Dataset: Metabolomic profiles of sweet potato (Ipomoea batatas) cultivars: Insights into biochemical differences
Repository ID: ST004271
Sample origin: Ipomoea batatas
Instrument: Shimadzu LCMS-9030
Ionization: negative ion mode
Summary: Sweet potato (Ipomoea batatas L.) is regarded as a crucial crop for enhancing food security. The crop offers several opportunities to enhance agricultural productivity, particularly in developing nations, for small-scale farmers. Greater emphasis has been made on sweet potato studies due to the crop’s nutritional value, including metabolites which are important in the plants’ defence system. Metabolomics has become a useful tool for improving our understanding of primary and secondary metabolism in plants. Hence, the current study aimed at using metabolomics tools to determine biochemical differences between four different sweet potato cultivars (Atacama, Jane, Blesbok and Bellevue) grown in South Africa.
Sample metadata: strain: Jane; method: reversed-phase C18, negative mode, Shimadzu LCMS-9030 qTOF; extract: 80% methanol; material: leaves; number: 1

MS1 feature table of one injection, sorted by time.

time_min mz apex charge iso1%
5.26 493.222 3.7e3 - -
5.26 741.393 3.0e3 - -
5.26 524.295 1.2e3 - -
5.27 733.346 1.8e3 1 47
5.27 561.272 2.8e3 1 46
5.27 742.397 1.3e3 - -
5.27 565.279 1.2e3 - -
5.28 494.225 1.0e3 - -
5.29 550.108 1.3e3 - -
5.29 653.442 2.0e3 - -
5.29 468.207 1.4e3 - -
5.30 549.105 3.1e3 - -
5.30 632.390 1.0e3 - -
5.30 648.276 2.6e3 - -
5.31 631.387 2.5e3 - -
5.31 593.265 2.0e3 - -
5.32 604.286 1.3e3 - -
5.34 594.268 9.9e2 - -
5.34 253.103 1.4e3 - -
5.35 469.245 1.9e3 - -
5.37 431.184 1.1e3 - -
5.38 617.318 1.0e3 - -
5.39 575.308 1.8e3 - -
5.39 354.226 1.3e3 - -
5.40 617.309 1.2e3 - -
5.41 506.284 1.1e3 - -
5.42 377.195 1.3e3 - -
5.42 497.276 1.3e3 - -
5.43 505.281 2.7e3 - -
5.43 219.051 1.2e3 - -
5.44 470.224 1.1e3 - -
5.44 617.301 1.2e3 - -
5.44 112.985 1.2e3 - -
5.44 573.280 1.1e3 - -
5.45 479.265 1.8e3 - -
5.47 469.222 2.5e3 - -
5.48 451.261 1.0e3 - -
5.49 471.237 1.4e3 - -
5.49 549.181 9.9e2 - -
5.50 360.276 1.1e3 - -
5.51 537.307 1.1e3 - -
5.52 387.287 9.6e2 - -
5.54 507.296 1.3e3 - -
5.54 429.250 2.5e3 1 27
5.54 325.202 1.2e3 - -
5.54 472.264 1.4e3 - -
5.55 585.272 1.6e3 - -
5.56 748.307 1.9e3 - -
5.56 469.245 2.1e3 - -
5.56 427.234 9.8e2 - -
5.60 633.402 2.0e3 1 44
5.60 693.335 1.4e3 - -
5.62 987.468 2.0e3 - -
5.63 463.202 1.6e3 - -
5.63 988.471 9.4e2 - -
5.64 499.292 1.2e3 - -
5.66 555.261 2.4e3 - -
5.67 651.247 1.0e3 - -
5.68 233.155 1.9e3 - -
5.68 629.226 1.7e3 - -
5.69 718.297 3.7e3 - -
5.70 311.223 1.3e3 - -
5.71 719.299 1.3e3 - -
5.74 291.197 1.6e3 - -
5.74 693.335 9.6e2 - -
5.75 629.262 2.0e3 - -
5.75 221.155 1.1e3 - -
5.75 825.415 1.3e3 - -
5.76 659.200 1.3e3 1 61
5.77 588.290 1.5e3 - -
5.79 463.271 1.7e3 - -
5.79 453.227 1.3e3 - -
5.81 434.263 1.6e3 - -
5.86 461.232 2.1e3 - -
5.86 269.131 1.3e3 - -
5.88 545.278 1.1e3 - -
5.88 531.282 1.3e3 - -
5.88 353.179 1.2e3 - -
5.89 315.255 1.4e3 - -
5.90 707.351 1.6e3 - -
5.92 709.321 9.9e2 - -
5.96 501.308 9.4e2 - -
5.97 675.218 9.6e2 - -
5.98 720.226 1.0e3 - -
5.98 673.217 3.7e3 1 51
6.00 361.200 3.2e3 - -
6.00 741.148 2.0e3 1 39
6.00 393.138 1.1e3 - -
6.00 429.188 1.1e3 - -
6.02 787.339 9.8e2 - -
6.03 749.317 1.7e3 - -
6.03 291.197 1.3e3 - -
6.04 673.345 1.6e3 - -
6.04 709.322 1.5e3 - -
6.05 529.250 2.3e3 1 35
6.05 593.207 1.2e3 - -
6.05 625.234 1.0e3 - -
6.06 531.258 1.5e3 - -
6.07 657.223 9.9e2 - -
6.07 703.229 1.4e3 1 65
6.08 341.180 9.7e2 - -
6.10 250.145 3.0e3 - -
6.10 315.254 1.4e3 - -
6.10 627.211 1.7e3 - -
6.10 529.244 1.3e3 - -
6.11 525.271 1.3e3 1 52
6.11 791.155 1.1e3 - -
6.17 547.269 2.7e3 1 32
6.17 545.297 1.3e3 - -
6.19 819.184 1.5e3 1 75
6.19 793.452 1.3e3 - -
6.19 712.229 1.1e3 - -
6.19 733.238 2.2e3 1 57
6.19 724.488 1.6e3 - -
6.20 723.509 3.0e3 - -
6.20 712.476 1.5e3 - -
6.20 788.354 1.0e3 - -
6.20 792.363 1.3e3 - -
6.20 713.062 1.0e3 - -
6.21 723.741 3.0e3 - -
6.21 724.522 2.1e3 - -
6.21 676.259 1.5e3 - -
6.21 774.284 1.4e3 - -
6.21 808.465 2.6e3 - -
6.21 743.346 1.9e3 - -
6.21 676.551 1.4e3 - -
6.21 724.036 1.4e3 - -
6.21 718.296 1.3e3 - -
6.21 713.528 1.2e3 - -
6.21 675.628 1.1e3 - -
6.21 766.396 1.1e3 - -
6.21 740.364 1.0e3 - -
6.21 725.495 9.9e2 - -
6.21 723.942 9.4e2 - -
6.21 722.240 3.2e3 - -
6.21 721.799 2.9e3 3 123
6.21 723.480 2.3e3 - -
6.21 722.875 2.3e3 1 55
6.21 724.133 1.1e3 - -
6.21 725.033 1.1e3 - -
6.22 721.645 3.8e3 2 77
6.22 723.323 3.3e3 1 53
6.22 806.324 2.6e3 - -
6.22 676.509 2.5e3 - -
6.22 722.498 2.5e3 2 137
6.22 722.904 1.7e3 - -
6.22 809.453 1.2e3 - -
6.22 724.771 1.0e3 - -
6.22 808.491 1.0e3 - -
6.22 723.288 3.6e3 - -
6.22 722.213 3.2e3 - -
6.22 722.841 2.7e3 - -
6.22 765.393 2.5e3 - -
6.22 723.972 1.3e3 - -
6.22 724.987 1.2e3 - -
6.22 713.280 1.2e3 - -
6.22 718.223 9.5e2 - -
6.22 415.146 3.8e3 - -
6.22 721.967 3.3e3 3 98
6.22 723.032 3.0e3 - -
6.22 443.141 2.6e3 1 20
6.22 277.217 1.7e3 - -
6.22 713.467 1.5e3 - -
6.22 724.164 1.4e3 1 55
6.22 397.045 1.4e3 - -
6.22 809.466 1.3e3 - -
6.23 722.272 3.5e3 2 82
6.23 721.898 2.9e3 - -
6.23 723.697 2.2e3 1 36
6.23 723.907 1.4e3 - -
6.23 724.947 1.2e3 2 73
6.23 808.432 1.2e3 - -
6.23 397.055 1.1e3 - -
6.23 724.003 1.1e3 - -
6.23 725.534 9.8e2 2 62
6.23 722.654 3.4e3 1 65
6.23 722.748 3.1e3 - -
6.23 722.813 3.0e3 - -
6.23 722.623 2.8e3 - -
6.23 713.485 2.0e3 - -
6.23 787.351 2.0e3 - -
6.23 676.177 1.0e3 - -
6.24 723.795 2.5e3 2 93
6.24 722.933 2.1e3 - -
6.24 723.832 2.0e3 1 43
6.24 718.288 1.5e3 - -
6.24 847.313 1.1e3 - -
6.24 808.512 9.4e2 - -
6.24 723.612 2.3e3 1 37
6.24 716.343 1.5e3 - -
6.24 793.430 1.3e3 - -
6.24 724.545 1.2e3 - -
6.24 791.303 2.2e3 - -
6.24 724.238 1.8e3 1 37
6.24 712.510 1.7e3 - -
6.24 723.765 1.1e3 - -
6.25 781.324 1.9e3 - -
6.25 721.857 2.5e3 - -
6.25 675.545 2.1e3 - -
6.25 676.497 2.1e3 - -
6.25 780.329 2.0e3 - -
6.25 721.835 3.1e3 - -
6.25 713.497 2.1e3 1 42
6.25 675.264 9.9e2 - -
6.26 722.967 3.5e3 - -
6.26 758.347 1.9e3 - -
6.26 712.495 1.7e3 - -
6.26 677.154 1.3e3 - -
6.26 722.716 2.7e3 - -
6.26 770.285 1.1e3 - -
6.26 724.907 1.0e3 - -
6.27 796.304 1.9e3 - -
6.27 711.519 1.4e3 - -
6.27 841.326 2.0e3 - -
6.27 789.508 1.7e3 - -
6.27 721.743 1.7e3 - -
6.27 724.522 1.5e3 - -
6.27 714.475 1.1e3 - -
6.27 861.285 1.0e3 - -
6.27 792.176 1.2e3 - -
6.28 723.736 1.4e3 - -
6.28 676.513 1.2e3 - -
6.28 753.220 2.5e3 - -
6.28 791.175 2.6e3 - -
6.29 723.272 2.8e3 - -
6.29 721.873 1.9e3 - -
6.29 721.297 1.2e3 - -
6.29 755.221 1.1e3 - -
6.29 545.297 1.1e3 - -
6.30 295.228 3.8e3 1 22
6.30 351.218 9.8e2 - -
6.31 697.367 3.0e3 1 44
6.31 271.228 1.2e3 - -
6.31 754.223 1.3e3 - -
6.31 722.250 3.2e3 - -
6.31 547.269 1.8e3 1 30
6.32 807.478 3.2e3 - -
6.32 713.501 1.2e3 - -
6.33 857.342 3.7e3 - -
6.33 723.138 3.1e3 - -
6.33 722.304 2.5e3 - -
6.33 721.834 2.2e3 - -
6.33 789.511 1.6e3 - -
6.33 775.344 1.7e3 - -
6.33 723.254 3.6e3 1 30
6.33 721.997 3.3e3 - -
6.33 721.898 2.0e3 - -
6.33 721.767 1.5e3 - -
6.33 724.107 1.5e3 - -
6.33 721.614 1.4e3 - -
6.34 807.457 2.5e3 1 74
6.34 721.714 2.4e3 - -
6.34 722.812 2.3e3 - -
6.34 722.746 2.5e3 - -
6.34 722.685 2.3e3 - -
6.34 722.067 2.0e3 - -
6.34 724.131 1.5e3 - -
6.34 676.225 1.4e3 - -
6.34 811.323 1.3e3 - -
6.34 712.456 1.1e3 - -
6.34 792.306 1.0e3 - -
6.34 676.549 9.5e2 - -
6.35 722.654 3.1e3 2 133
6.35 723.003 3.0e3 2 108
6.35 721.742 1.6e3 - -
6.35 776.289 3.3e3 - -
6.35 722.623 2.6e3 - -
6.35 711.518 2.1e3 - -
6.35 723.740 1.8e3 1 32
6.35 721.676 1.6e3 3 93
6.35 712.511 1.3e3 - -
6.35 563.254 2.3e3 - -
6.35 724.326 2.0e3 1 29
6.35 713.484 1.4e3 1 51
6.36 723.544 2.0e3 1 59
6.36 808.454 1.8e3 - -
6.36 758.283 1.2e3 - -
6.36 723.135 2.9e3 - -
6.36 808.473 2.4e3 - -
6.36 722.182 2.3e3 - -
6.36 722.906 2.3e3 - -
6.36 721.615 1.5e3 - -
6.36 676.255 1.1e3 - -
6.36 722.033 2.8e3 - -
6.36 807.495 1.7e3 - -
6.36 676.504 1.7e3 - -
6.36 676.535 1.3e3 - -
6.37 722.499 3.5e3 - -
6.37 724.271 2.0e3 - -
6.37 767.248 1.1e3 - -
6.37 395.245 1.1e3 - -
6.37 675.629 1.0e3 - -
6.37 722.591 3.6e3 - -
6.37 722.271 2.5e3 - -
6.37 722.092 2.3e3 - -
6.37 778.289 1.8e3 - -
6.37 858.345 1.4e3 - -
6.37 718.246 1.8e3 - -
6.37 721.229 1.3e3 - -
6.38 591.259 2.0e3 - -
6.38 675.224 1.1e3 - -
6.38 447.275 3.1e3 - -
6.39 804.191 1.2e3 - -
6.39 724.035 9.6e2 - -
6.39 717.243 2.7e3 - -
6.39 779.284 1.7e3 - -
6.39 722.639 1.5e3 - -
6.39 719.243 1.2e3 - -
6.39 724.486 1.2e3 - -
6.40 789.512 1.3e3 - -
6.40 722.317 2.3e3 - -
6.40 808.173 1.0e3 - -
6.41 529.293 2.4e3 - -
6.41 721.658 2.0e3 - -
6.41 805.170 3.1e3 1 61
6.41 833.164 2.1e3 - -
6.41 721.731 1.8e3 - -
6.41 721.857 1.5e3 - -
6.41 405.276 2.8e3 - -
6.41 881.291 1.2e3 1 63
6.42 722.222 2.5e3 - -
6.42 722.290 2.2e3 - -
6.42 627.213 2.0e3 1 54
6.42 834.167 1.5e3 1 74
6.43 803.189 1.8e3 - -
6.43 574.189 1.3e3 - -
6.43 721.632 1.2e3 - -
6.43 392.264 9.5e2 - -
6.43 726.206 1.1e3 - -
6.43 801.226 1.6e3 - -
6.43 817.189 1.5e3 1 61
6.44 406.280 1.0e3 - -
6.44 722.114 9.8e2 2 64
6.44 697.367 2.2e3 1 44
6.44 301.166 2.0e3 1 26
6.44 721.696 1.1e3 - -
6.44 439.271 1.1e3 - -
6.44 711.503 1.0e3 - -
6.44 722.071 1.6e3 - -
6.44 483.297 1.1e3 - -
6.45 391.261 3.2e3 - -
6.45 559.458 3.0e3 - -
6.45 559.426 1.0e3 - -
6.45 560.463 3.2e3 - -
6.45 349.171 2.1e3 - -
6.45 941.518 1.1e3 - -
6.46 337.143 3.8e3 1 30
6.46 560.124 1.6e3 - -
6.46 721.654 1.1e3 - -
6.46 497.253 1.1e3 - -
6.46 559.564 1.8e3 - -
6.47 643.244 1.4e3 - -
6.48 561.200 1.1e3 - -
6.48 560.893 3.2e3 - -
6.48 561.107 2.4e3 1 48
6.48 559.743 2.0e3 - -
6.48 561.518 2.0e3 - -
6.48 560.261 1.6e3 - -
6.48 562.068 1.3e3 3 65
6.49 559.693 3.8e3 2 77
6.49 559.929 3.3e3 - -
6.49 560.723 3.0e3 1 34
6.49 560.754 2.6e3 2 57
6.49 561.429 2.5e3 2 62
6.49 779.466 2.1e3 - -
6.49 561.551 1.4e3 - -
6.49 683.223 1.0e3 - -
6.49 559.621 3.8e3 - -
6.49 561.034 3.7e3 - -
6.49 560.166 3.6e3 3 84
6.49 561.976 1.8e3 - -
6.49 561.141 1.8e3 1 59
6.49 561.874 1.4e3 - -
6.49 561.750 1.3e3 - -
6.49 560.642 2.6e3 3 101
6.49 561.483 2.4e3 - -
6.49 560.225 2.3e3 3 113
6.49 559.725 2.2e3 3 135
6.49 577.308 1.6e3 - -
6.49 562.911 1.4e3 - -
6.49 562.984 1.3e3 - -
6.49 562.951 9.6e2 - -
6.50 559.812 3.7e3 - -
6.50 560.247 3.3e3 3 89
6.50 560.279 2.9e3 3 69
6.50 559.529 2.8e3 - -
6.50 562.551 2.1e3 - -
6.50 559.882 1.8e3 - -
6.50 561.224 1.5e3 2 68
6.50 253.093 1.3e3 - -
6.50 561.005 3.8e3 1 42
6.50 559.781 3.2e3 3 123
6.50 561.069 2.9e3 3 70
6.50 560.810 2.9e3 - -
6.50 551.438 1.3e3 - -
6.50 556.871 1.1e3 - -
6.51 610.309 3.4e3 - -
6.51 603.339 2.2e3 - -
6.51 562.036 1.5e3 - -
6.51 561.846 1.5e3 1 44
